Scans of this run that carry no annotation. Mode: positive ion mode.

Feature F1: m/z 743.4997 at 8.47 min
743.4988; 100
741.4141; 2
741.2661; 2
740.9813; 1
740.6061; 2
714.4907; 2
710.4783; 1
709.4398; 1
683.4557; 1
661.4797; 2
578.3182; 1
535.3298; 2
454.8621; 1
447.2942; 2
429.3102; 2
419.2318; 1
361.1897; 3
234.1855; 2
233.1808; 2
205.1138; 1
175.1349; 3
159.1449; 2
157.1239; 2
137.1152; 2
118.1010; 1
117.0933; 4
115.0777; 2
108.0874; 4
103.0424; 3
99.0829; 2
88.0517; 2
87.0476; 2

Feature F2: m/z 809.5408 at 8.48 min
809.5378; 100
807.5536; 4
802.5478; 3
784.5269; 3
781.0382; 5
780.5341; 3
775.0341; 3
694.3977; 3
690.9655; 3
641.5234; 3
627.3329; 3
623.4056; 3
563.3889; 4
545.3882; 3
505.3370; 3
493.2666; 3
465.2766; 3
447.3123; 6
435.2161; 5
416.8052; 3
389.2620; 3
371.2500; 3
350.2249; 4
331.2135; 3
313.2108; 3
255.1643; 3
239.1613; 3
195.1159; 3
175.1368; 4
151.0986; 3
133.0872; 3
131.0723; 4
117.0932; 5
115.0787; 3
101.0997; 3
98.9563; 3

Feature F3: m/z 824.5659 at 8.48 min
824.5642; 100
823.0558; 2
822.5610; 3
822.0708; 4
822.0349; 3
818.5251; 2
813.5378; 6
788.0310; 3
787.5334; 4
786.5216; 2
781.5618; 2
754.9760; 2
680.9634; 2
637.4161; 2
610.7289; 2
563.3839; 2
446.2791; 2
443.2730; 2
371.2615; 2
349.1896; 3
327.2255; 2
282.1355; 2
274.9887; 2
241.0836; 2
210.0619; 2
206.1445; 3
175.1404; 4
170.1297; 2
161.1223; 2
133.0867; 3
117.0942; 4
101.0657; 4
99.0840; 3
89.0638; 3
88.0498; 2
66.9863; 2

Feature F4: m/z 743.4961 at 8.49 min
743.4957; 100
740.4828; 2
740.4405; 1
715.4940; 2
714.9904; 2
714.4896; 1
649.1605; 1
593.3536; 2
506.7527; 1
478.3122; 1
477.2740; 1
447.2958; 1
433.2408; 1
419.2336; 1
396.2501; 1
361.1907; 1
313.1993; 1
303.1382; 1
261.1453; 1
233.1746; 1
186.1276; 2
175.1366; 2
157.1251; 1
117.0924; 4
115.0789; 2
108.0877; 3
103.0412; 1
89.0614; 1
87.0488; 1

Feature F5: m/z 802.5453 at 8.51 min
802.5467; 100
801.0146; 3
800.9501; 2
766.0206; 3
765.5146; 7
763.1378; 2
758.4915; 2
756.7971; 2
742.8342; 2
653.4171; 2
622.4293; 2
617.3955; 2
596.4058; 2
595.3753; 3
537.3270; 2
505.3412; 3
479.2878; 3
438.8074; 3
350.7066; 2
334.8517; 2
326.1671; 2
273.2032; 2
233.1847; 2
215.1478; 3
203.0637; 2
202.1158; 2
186.1291; 2
173.0978; 2
158.9685; 2
157.1141; 2
137.1125; 2
136.0623; 2
123.0950; 2
115.0773; 3
109.1011; 2
96.9235; 2

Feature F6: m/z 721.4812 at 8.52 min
721.4797; 100
719.5405; 1
719.4747; 1
718.4664; 1
697.4464; 1
692.9721; 3
692.4798; 2
665.4180; 1
664.1212; 1
607.3690; 1
563.3906; 1
549.3296; 1
505.3342; 1
491.2979; 1
466.1502; 1
447.3009; 1
434.2501; 1
433.2454; 1
415.2375; 1
389.2560; 1
389.1932; 1
376.2219; 1
375.2069; 2
317.1674; 1
272.1356; 1
233.1755; 1
186.1278; 1
175.1349; 3
157.1229; 2
133.0870; 1
117.0940; 5
115.0784; 1
108.0884; 2
97.0686; 2

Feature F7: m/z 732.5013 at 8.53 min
729.4706; 44
729.1532; 32
728.9592; 19
728.8122; 20
709.4441; 33
652.4009; 21
651.3945; 34
649.4116; 27
593.4402; 17
593.3600; 35
535.3124; 47
505.3313; 17
477.2713; 100
447.2951; 15
433.2354; 22
419.2287; 62
390.2573; 24
389.2583; 26
371.2486; 15
353.2343; 18
343.1806; 15
331.2059; 36
313.2039; 22
263.1511; 16
230.1354; 26
215.1442; 18
205.1099; 52
175.1332; 41
172.0926; 29
157.1254; 28
147.0679; 31
117.0921; 35
115.0799; 45
105.9203; 16
103.0404; 44
87.0471; 17

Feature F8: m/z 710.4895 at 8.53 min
707.9730; 20
677.4530; 31
666.4055; 21
665.4186; 64
649.4396; 36
641.4391; 22
607.3731; 100
550.3374; 28
549.3346; 72
493.3090; 23
492.2962; 32
491.2893; 75
489.2790; 34
473.2812; 24
434.2527; 34
433.2422; 87
429.2856; 25
389.2600; 26
376.2074; 19
375.2031; 61
341.1332; 19
331.2137; 29
317.1561; 30
313.2014; 33
299.1422; 25
233.1767; 49
179.0968; 22
175.1375; 51
161.0796; 59
144.0771; 34
131.0833; 21
117.0927; 69
115.0781; 26
103.0411; 48
99.0823; 26

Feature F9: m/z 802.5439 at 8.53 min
802.5417; 100
800.4839; 3
799.5088; 7
798.5180; 4
794.5076; 4
762.4658; 3
758.0204; 4
742.5179; 3
739.4226; 4
736.5258; 4
735.4924; 3
733.5851; 4
732.4495; 3
712.4656; 4
611.3602; 4
595.3745; 5
506.3712; 3
485.3013; 3
479.2809; 5
433.2520; 3
421.2490; 3
385.2461; 3
371.2564; 4
371.0629; 3
313.3622; 4
233.1806; 6
180.0922; 4
175.1344; 3
160.0502; 4
157.1246; 3
144.0914; 3
134.0980; 4
118.0956; 4
117.0885; 4
99.0821; 3
80.0556; 4

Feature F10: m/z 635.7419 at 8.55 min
635.7380; 100
633.4028; 27
633.0580; 16
632.7018; 15
611.0331; 12
563.3593; 14
553.8730; 12
521.3280; 19
506.8216; 12
505.3328; 20
487.3210; 15
448.3118; 15
447.2997; 16
405.7421; 13
403.2308; 18
393.2072; 13
389.2471; 36
351.2481; 16
331.2036; 15
313.1956; 34
295.1898; 12
271.1339; 14
248.9677; 13
233.1741; 14
184.8864; 14
158.9634; 18
157.1204; 14
144.0729; 14
131.0709; 18
117.0892; 22
115.0753; 18
99.0820; 12

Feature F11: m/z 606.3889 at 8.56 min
606.3896; 100
604.3676; 8
567.2914; 8
564.3694; 14
563.3704; 10
549.8381; 7
528.3484; 7
527.7935; 11
521.3136; 10
509.2483; 10
506.3294; 8
505.3247; 11
491.2957; 9
481.2633; 10
447.2860; 24
411.2173; 11
389.2521; 12
377.8371; 7
375.2357; 11
373.2114; 8
367.2510; 7
337.0628; 8
331.2449; 8
325.2051; 9
313.1966; 7
233.1753; 11
213.1093; 7
173.0961; 8
160.0670; 8
117.0902; 11
103.0396; 12

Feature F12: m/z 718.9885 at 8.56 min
716.9774; 42
715.9719; 67
715.4852; 65
714.9759; 42
699.4360; 67
693.4614; 35
692.9635; 65
692.4575; 100
666.3964; 37
665.4037; 43
659.4238; 49
607.3542; 43
606.3905; 38
563.3709; 41
505.3214; 68
446.2828; 36
433.2400; 41
415.2321; 40
389.2475; 60
375.1928; 60
357.1850; 48
323.1685; 35
313.1938; 47
233.1707; 38
206.1398; 51
179.0975; 37
175.1332; 55
157.1143; 37
157.1053; 38
118.0932; 35
117.0903; 73
99.0781; 35

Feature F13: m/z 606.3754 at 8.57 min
606.3702; 100
603.6741; 5
603.3558; 7
567.2795; 7
563.3564; 6
540.2858; 5
527.2928; 7
505.3157; 5
503.3020; 6
481.2370; 10
469.2534; 6
447.2564; 6
437.2250; 5
411.2208; 5
331.1962; 5
324.1540; 7
313.1975; 5
301.1260; 7
233.1612; 7
221.1451; 5
195.0910; 5
151.0681; 7
133.0832; 8
117.0878; 14
102.0637; 9
79.0640; 5

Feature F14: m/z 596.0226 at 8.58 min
596.0208; 100
592.6918; 23
577.3560; 21
563.3539; 18
505.3127; 25
451.1977; 21
448.2812; 12
447.2844; 34
437.2107; 15
433.2432; 11
410.2290; 11
389.2389; 23
331.2002; 17
314.1888; 15
313.1876; 16
303.1700; 12
210.1163; 11
139.0729; 11
123.9283; 13
117.0887; 15
114.0338; 12
111.0686; 12
85.0984; 13

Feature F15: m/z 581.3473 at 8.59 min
581.3439; 100
579.3261; 13
530.8869; 9
505.3197; 11
447.2823; 16
440.2579; 8
438.2482; 9
432.2716; 9
421.1901; 9
407.2068; 9
389.2369; 10
381.2848; 14
363.1509; 9
349.1699; 13
338.6761; 8
331.1976; 13
313.1849; 11
305.1461; 9
301.2175; 8
301.1281; 10
179.1086; 8
117.1013; 9
117.0854; 8
115.0721; 8
103.0340; 14
89.0582; 8
57.9539; 8

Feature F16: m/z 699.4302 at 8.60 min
699.4282; 100
671.4293; 3
670.9316; 4
670.4284; 7
661.9176; 1
661.8480; 1
651.3957; 1
649.4028; 1
639.3842; 2
621.3751; 1
565.3339; 1
564.3491; 1
545.3437; 1
519.3183; 1
506.3131; 1
447.2368; 2
441.7403; 1
435.2645; 1
419.2405; 1
391.2370; 1
390.2156; 1
389.2037; 2
331.2000; 1
331.1613; 1
226.9491; 1
197.1036; 1
186.1165; 1
175.0997; 1
173.1167; 1
166.1215; 1
157.1170; 1
133.0793; 1
117.0871; 2
108.0792; 2
101.0914; 1
61.0774; 1

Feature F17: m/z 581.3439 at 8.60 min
581.3417; 100
579.3220; 27
574.7505; 9
562.3364; 11
541.3034; 13
523.2852; 12
519.3030; 9
498.2907; 8
491.3245; 9
482.3154; 10
469.2834; 8
465.2134; 9
438.2680; 8
431.0636; 9
425.2163; 14
393.1879; 14
389.2364; 24
381.2861; 10
379.2095; 8
364.1561; 11
353.1942; 8
352.1889; 8
344.1895; 8
331.1978; 18
301.1315; 9
264.1300; 9
255.1444; 12
175.1302; 9
63.0838; 9

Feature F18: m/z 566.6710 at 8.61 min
566.6718; 100
563.3456; 15
563.0297; 11
507.2820; 11
505.3077; 14
503.2915; 11
493.2387; 11
478.3551; 11
476.2812; 15
447.2703; 14
403.2368; 11
389.2360; 19
377.1663; 14
372.2390; 10
372.2083; 11
371.2300; 18
363.1450; 12
332.0959; 10
331.1939; 12
319.1205; 11
313.1794; 11
233.1629; 16
197.1082; 10
159.1376; 10
158.9571; 24
157.0431; 13
117.0879; 36
116.0717; 10
112.0676; 11
103.0356; 14

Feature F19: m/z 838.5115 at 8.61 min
838.5106; 100
835.4953; 2
835.1427; 2
831.9745; 2
813.5002; 2
811.0324; 2
810.5201; 2
810.0149; 3
809.5138; 2
792.1810; 2
727.4212; 2
725.3976; 2
584.8600; 2
465.2589; 2
449.2129; 3
447.2703; 3
430.1849; 2
389.2367; 4
377.1635; 2
319.1217; 3
313.1767; 2
291.8299; 2
264.1688; 2
259.1557; 2
227.0977; 3
215.1328; 2
189.0101; 2
180.0800; 2
179.1076; 2
175.1250; 5
157.1128; 2
131.0695; 2
117.0862; 3
103.0324; 2
99.0828; 2
87.0428; 2

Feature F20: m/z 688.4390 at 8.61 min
685.4197; 43
685.0741; 30
684.7492; 37
680.3851; 25
679.3924; 68
669.4181; 25
667.0543; 19
621.3613; 68
619.9569; 20
563.3131; 53
543.8051; 19
505.2753; 40
503.3027; 22
503.2548; 31
448.2399; 36
447.2413; 61
429.2713; 20
410.2390; 20
389.2320; 31
389.2006; 56
380.3136; 19
371.2209; 21
313.1456; 21
255.1460; 28
233.1698; 51
186.1161; 20
177.1099; 19
175.1252; 55
175.0931; 25
157.1166; 24
157.0978; 20
117.0880; 20
117.0509; 100
115.0698; 35
99.0784; 49
97.0629; 32

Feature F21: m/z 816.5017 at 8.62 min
816.5018; 100
814.9362; 1
814.5319; 2
812.4881; 2
791.4871; 1
788.0079; 2
709.4089; 1
699.0848; 1
623.3306; 1
565.2985; 1
507.2657; 2
505.3026; 2
499.2718; 1
461.2684; 1
447.2703; 2
437.1743; 1
425.2997; 1
391.1782; 2
298.8753; 1
297.1507; 2
233.1703; 2
185.0631; 1
177.1052; 2
175.1272; 3
158.0662; 1
157.1263; 1
157.1040; 1
137.1050; 1
133.0781; 2
117.0846; 5
108.0825; 3
99.0799; 1
97.0613; 1

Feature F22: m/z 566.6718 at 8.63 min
566.6705; 100
564.3671; 9
563.8356; 10
563.3539; 10
551.2930; 9
548.3437; 11
547.6753; 11
505.2994; 16
465.2561; 9
447.2687; 28
433.2567; 10
423.2345; 8
418.2390; 10
389.2411; 11
377.1649; 8
371.2223; 9
349.1727; 10
337.0761; 8
331.1915; 12
320.1251; 9
319.1278; 17
313.1865; 12
304.1462; 8
226.9437; 9
175.1237; 12
157.1174; 10
117.0860; 12
115.0762; 10

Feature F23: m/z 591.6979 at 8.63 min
591.6971; 100
589.7227; 6
589.3666; 7
589.3308; 7
589.0048; 15
587.0079; 5
586.7720; 6
586.3531; 5
563.3470; 6
553.3019; 7
505.3228; 5
503.3037; 5
498.2853; 7
469.2640; 6
447.2652; 5
440.7505; 5
438.2243; 5
437.2197; 8
434.2240; 6
418.2212; 5
394.2018; 6
393.1938; 7
390.2373; 6
389.2358; 14
389.2022; 5
387.2260; 6
382.2129; 6
331.1982; 7
324.1734; 7
186.1139; 5
184.8820; 5
133.0850; 5
117.0876; 6

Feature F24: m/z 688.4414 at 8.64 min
685.7355; 28
685.4191; 28
685.0941; 28
684.7443; 38
679.4031; 92
674.7153; 24
629.3888; 39
622.3660; 37
621.3571; 43
621.3059; 25
607.3732; 29
563.3220; 66
545.3408; 52
525.8411; 28
506.2831; 28
505.2793; 100
496.2783; 23
447.2383; 77
438.2681; 25
390.2371; 26
389.2359; 43
389.2033; 42
382.2248; 26
371.2320; 35
331.1594; 34
261.1412; 24
237.9897; 25
235.1456; 23
212.0336; 23
175.0890; 36
157.0984; 23
118.0984; 27
117.0854; 36
117.0510; 70
115.0698; 43
87.9738; 24

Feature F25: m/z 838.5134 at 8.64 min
838.5123; 100
836.0590; 2
834.2435; 2
830.7448; 2
810.5120; 4
791.8142; 3
783.4404; 3
748.3643; 2
556.8222; 2
505.4115; 2
501.3216; 2
427.1816; 2
425.3019; 2
407.2132; 3
400.8367; 3
359.2838; 2
349.2537; 3
331.1978; 3
315.0167; 2
291.2091; 2
282.8540; 2
233.1678; 4
229.1431; 2
215.1385; 2
209.1086; 3
177.1316; 2
175.1278; 3
157.1180; 3
157.0966; 2
155.0965; 2
137.0983; 2
133.0795; 6
131.0700; 2
117.0874; 4
108.0823; 2
103.0358; 4

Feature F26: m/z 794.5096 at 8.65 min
794.5095; 100
792.4879; 2
792.1680; 2
792.0280; 1
791.8375; 2
791.4917; 3
766.5193; 2
766.0051; 2
765.5125; 2
753.4570; 2
695.4006; 2
637.3760; 1
580.3310; 1
563.3690; 1
521.2875; 1
503.3186; 1
447.2869; 2
405.2126; 1
389.2420; 3
373.2322; 1
233.1706; 3
215.1391; 2
186.1215; 1
175.1313; 2
117.0900; 3
115.0725; 1
108.0860; 2
103.0838; 1
103.0395; 2
87.0412; 2

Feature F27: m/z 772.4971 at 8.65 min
772.4953; 100
770.5151; 1
767.4628; 2
765.0344; 1
755.4702; 1
743.9962; 2
743.5066; 2
713.1544; 1
621.4082; 2
603.4207; 1
593.3433; 3
569.8734; 2
563.3715; 2
505.3211; 2
477.2660; 2
447.2880; 2
429.2701; 2
410.2307; 1
361.1873; 2
343.2321; 1
313.1956; 1
252.1198; 1
233.1687; 4
207.0950; 1
186.1256; 3
175.1327; 4
175.0311; 1
166.1289; 3
166.0890; 1
157.1206; 5
157.1011; 1
117.0905; 5
115.0756; 2
108.0842; 5
103.0373; 2
99.0805; 2

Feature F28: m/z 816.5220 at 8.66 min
816.5216; 100
814.0410; 2
797.4715; 3
788.5153; 2
787.5089; 2
784.4871; 2
762.5133; 2
741.6227; 1
653.4122; 1
615.3701; 1
595.3561; 2
563.3763; 2
528.3192; 1
478.9256; 1
461.2675; 1
391.1903; 2
389.2451; 3
389.1250; 1
371.2330; 1
331.2027; 1
325.0750; 2
275.1082; 2
219.1582; 3
215.1361; 2
186.1225; 4
177.1171; 2
175.1328; 2
157.1248; 2
137.1029; 2
117.0887; 2
115.0726; 2
109.0857; 2
108.0876; 1
90.9772; 2
87.0437; 2

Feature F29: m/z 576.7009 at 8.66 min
576.7016; 100
575.0292; 5
563.3853; 7
552.0247; 10
538.4565; 6
506.3347; 7
505.3329; 8
479.2666; 6
451.2430; 7
439.2746; 6
393.2022; 6
389.2385; 15
381.2944; 6
331.1317; 7
313.1960; 7
270.1388; 5
177.1033; 6
175.1310; 8
153.1115; 6
147.0669; 6
144.0742; 7
99.0797; 6

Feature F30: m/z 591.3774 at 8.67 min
591.3776; 100
588.6140; 11
588.3339; 11
586.0313; 9
585.8750; 10
572.0299; 9
555.8566; 10
506.3411; 10
505.3202; 13
500.7961; 9
489.2918; 8
440.2668; 10
428.2780; 10
419.3361; 10
313.1931; 13
280.8654; 8
255.1337; 11
200.1003; 8
153.0549; 8
133.0933; 8
131.0733; 11
117.0925; 10

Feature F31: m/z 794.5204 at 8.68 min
794.5188; 100
792.4778; 1
792.1848; 1
766.5278; 2
766.0228; 2
765.6153; 2
765.5118; 2
758.5125; 1
748.1553; 1
747.7989; 2
747.4888; 2
695.4164; 1
678.4775; 1
673.8355; 1
621.4222; 1
579.3286; 2
545.3633; 1
506.3420; 1
447.2985; 3
405.2122; 2
389.2552; 1
347.1693; 1
331.2102; 1
255.1561; 2
233.1752; 2
206.1404; 1
175.1356; 2
117.0909; 2
103.0387; 1
99.0810; 2
89.0620; 1

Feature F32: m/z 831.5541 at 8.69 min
831.5545; 100
829.0460; 3
828.0216; 3
827.5760; 3
827.5139; 4
824.1087; 2
801.5209; 2
794.5175; 4
793.5182; 3
783.9433; 2
776.8646; 2
769.4862; 4
765.5123; 2
761.9938; 4
712.7759; 3
695.4283; 3
595.3610; 3
551.3546; 3
505.3326; 3
433.2411; 2
389.2511; 6
371.2400; 3
363.1932; 5
340.0434; 2
285.1699; 3
270.0638; 2
222.1257; 3
194.1187; 2
177.1129; 2
173.0949; 4
157.1222; 5
157.1039; 2
149.0985; 3
117.0902; 10
103.0418; 3
78.0257; 2

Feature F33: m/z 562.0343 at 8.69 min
562.0333; 100
560.3907; 18
559.3611; 13
559.0554; 11
538.3282; 11
518.8055; 13
512.3146; 13
507.3232; 12
506.3699; 11
505.3253; 18
484.8055; 12
469.2920; 16
465.2726; 12
461.2733; 14
447.2813; 15
435.2272; 16
433.3753; 11
421.2528; 17
411.2915; 13
409.2661; 11
389.2518; 21
363.2032; 11
357.1492; 11
338.1984; 11
331.2208; 14
313.2038; 17
299.1689; 11
280.9157; 11
244.9898; 11
230.1099; 11
184.8864; 26
175.1315; 15
173.0925; 12
133.0855; 11
118.0921; 11
80.9465; 11

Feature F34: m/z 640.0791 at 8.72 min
640.0797; 100
638.3914; 11
638.0605; 5
636.9182; 4
621.4079; 5
607.3605; 6
546.4751; 4
529.8046; 4
513.8180; 4
505.3265; 10
447.2917; 4
390.2477; 6
389.2411; 4
387.7252; 4
331.2007; 7
241.0373; 4
188.1000; 4
175.1301; 7
166.0940; 4
162.9975; 4
117.0937; 10
108.0859; 5
99.0803; 6

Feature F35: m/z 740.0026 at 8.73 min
737.4965; 27
736.9791; 20
723.4465; 45
718.8073; 28
718.1255; 32
683.8121; 27
666.4191; 20
665.4112; 60
608.3763; 21
607.3671; 43
550.3250; 28
549.3233; 67
505.3394; 32
491.2820; 43
448.3041; 24
447.2942; 27
434.2432; 32
433.2426; 44
375.2022; 57
329.1921; 21
317.1556; 19
313.1977; 19
291.2116; 21
273.1702; 25
259.1143; 29
233.1766; 32
197.1135; 22
188.0983; 24
186.1272; 24
179.0983; 65
161.0823; 40
157.1207; 20
117.0903; 32
116.0778; 21
115.0785; 22
103.0400; 100

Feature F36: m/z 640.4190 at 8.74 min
640.4182; 100
638.8254; 6
638.3898; 5
637.7324; 6
637.4190; 6
635.0325; 4
615.7340; 5
598.3489; 7
594.0266; 4
571.3500; 4
571.0352; 4
563.4021; 5
544.9928; 5
505.3239; 4
504.1453; 4
491.3138; 5
482.2664; 4
464.2932; 5
462.7796; 6
411.2513; 4
389.2505; 7
337.1833; 4
133.0857; 5
117.0909; 4
115.0760; 6
99.0840; 4

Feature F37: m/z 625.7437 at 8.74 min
625.7429; 100
624.0379; 5
623.7183; 8
623.3875; 8
623.3665; 5
623.0438; 24
622.0345; 7
597.3440; 5
585.8616; 6
563.3765; 6
556.8398; 8
521.3314; 6
505.3353; 12
448.2912; 6
437.2304; 9
411.2235; 10
398.8333; 5
389.2495; 13
347.1722; 7
313.2042; 7
175.1328; 8
173.0797; 7
158.9703; 6
117.0930; 11
115.0725; 7
103.0440; 8

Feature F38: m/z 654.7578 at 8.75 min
654.7555; 100
652.0770; 11
630.7316; 6
626.4004; 6
625.7438; 6
621.4204; 7
597.3259; 7
596.0390; 6
595.3966; 6
583.9144; 7
568.3354; 6
510.3733; 6
505.3291; 13
491.3124; 10
477.2986; 7
451.2527; 7
447.2942; 16
444.2656; 6
425.1959; 6
400.7768; 6
389.2578; 12
352.1966; 7
251.1899; 8
201.0464; 6
166.0897; 12
165.0977; 6
133.0850; 6
117.0903; 15
115.0744; 10
102.0676; 6
101.0998; 8
56.0798; 6

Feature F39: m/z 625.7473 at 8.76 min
625.7455; 100
624.0433; 7
623.7238; 6
623.3869; 5
623.0438; 10
622.7081; 5
622.0334; 5
618.2051; 5
611.3630; 5
603.4055; 4
597.3375; 4
564.3737; 4
539.3039; 4
534.8370; 4
505.3348; 7
482.2698; 4
447.2914; 10
445.2692; 4
403.2406; 4
186.1250; 4
133.0854; 4
117.0926; 9
90.9850; 4

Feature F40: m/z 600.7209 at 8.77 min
600.7203; 100
595.3350; 5
593.3983; 5
593.0842; 5
581.7227; 6
564.3864; 5
563.3729; 8
562.3730; 5
537.2784; 5
518.6631; 5
505.3389; 6
469.2950; 6
455.2905; 6
447.2914; 9
435.2169; 5
433.2746; 5
425.2535; 6
411.2492; 6
409.2802; 5
407.1887; 7
403.1938; 6
393.2104; 5
389.2512; 9
363.1690; 8
349.2148; 7
347.1982; 9
331.2089; 6
233.1733; 8
175.1366; 10
173.0803; 5
133.0867; 14
117.0911; 7

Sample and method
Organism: Mus musculus
Instrument: maXis
This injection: time: day of treatment: d6; material: feces; treatment: pHMO in drinking water; treatment stage: Treatment; method: C18 reverse phase, positive ESI LC-MS/MS
